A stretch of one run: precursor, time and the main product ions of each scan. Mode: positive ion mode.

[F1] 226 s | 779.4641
m_z = np.array([184.078,518.415,610.579,692.410,701.439,701.480,701.510,735.437,735.468,735.510,761.466,777.064])
int = np.array([80.0,40.0,20.0,40.0,20.0,100.0,20.0,20.0,60.0,20.0,20.0,20.0])

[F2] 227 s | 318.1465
m_z = np.array([83.053,86.009,95.085,97.005,97.017,116.015,123.075,123.088,137.038,140.100,140.111,143.027,152.106,155.058,162.020,181.048,181.063,189.028,198.087,198.109,215.123,215.139,226.094,228.108,284.091])
int = np.array([20.0,40.0,40.0,40.0,20.0,20.0,40.0,20.0,20.0,40.0,40.0,20.0,40.0,100.0,20.0,20.0,40.0,40.0,80.0,60.0,20.0,20.0,20.0,20.0,40.0])

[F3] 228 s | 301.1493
m_z = np.array([46.064,57.032,70.067,84.060,85.030,86.094,98.046,98.058,100.051,107.059,114.067,116.065,124.084,133.044,136.069,136.089,141.105,141.111,149.066,151.090,152.078,153.109,158.116,166.100,169.103,181.107,199.117])
int = np.array([8.6,8.6,43.0,100.0,8.6,8.6,8.6,43.0,8.6,8.6,8.6,8.6,17.2,8.6,8.6,8.6,8.6,17.2,8.6,34.4,17.2,17.2,8.6,17.2,43.0,8.6,8.6])

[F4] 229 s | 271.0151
m_z = np.array([70.066,111.060,134.062,137.048,138.043,148.083,152.068,175.081,219.073,219.096])
int = np.array([50.0,25.0,25.0,100.0,25.0,25.0,25.0,25.0,25.0,25.0])

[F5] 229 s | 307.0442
m_z = np.array([165.051])
int = np.array([100.0])

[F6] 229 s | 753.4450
m_z = np.array([184.071,666.398,666.420,675.447,675.469,675.476,675.502,675.545,709.438,753.446])
int = np.array([23.8,4.8,4.8,14.3,4.8,19.1,14.3,4.8,14.3,100.0])

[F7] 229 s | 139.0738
m_z = np.array([56.964,70.028,78.033,80.039,93.042,94.064,95.021,95.069,96.063,110.084,121.041])
int = np.array([50.0,50.0,50.0,50.0,50.0,100.0,50.0,50.0,50.0,50.0,50.0])

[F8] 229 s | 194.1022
m_z = np.array([43.019,58.064,70.066,91.054,100.013,106.039,107.045,122.097,124.047,132.097,135.040,148.038])
int = np.array([50.0,50.0,100.0,100.0,50.0,50.0,50.0,50.0,50.0,50.0,100.0,50.0])

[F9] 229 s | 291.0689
m_z = np.array([46.066,114.893,159.034,159.041])
int = np.array([20.0,20.0,100.0,40.0])

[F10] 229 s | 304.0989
m_z = np.array([69.066,103.092,122.017,143.029,154.060,175.009,184.050,184.072])
int = np.array([33.3,33.3,33.3,66.7,33.3,33.3,100.0,33.3])

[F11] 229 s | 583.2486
m_z = np.array([297.114])
int = np.array([100.0])

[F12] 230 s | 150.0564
m_z = np.array([41.038,65.037,77.037,88.039])
int = np.array([100.0,100.0,100.0,100.0])

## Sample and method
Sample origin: Homo sapiens
Acquired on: ABI Sciex 6600 TripleTOF
Material: Cultured cells
Genotype: circLARP2 knockout
Strain: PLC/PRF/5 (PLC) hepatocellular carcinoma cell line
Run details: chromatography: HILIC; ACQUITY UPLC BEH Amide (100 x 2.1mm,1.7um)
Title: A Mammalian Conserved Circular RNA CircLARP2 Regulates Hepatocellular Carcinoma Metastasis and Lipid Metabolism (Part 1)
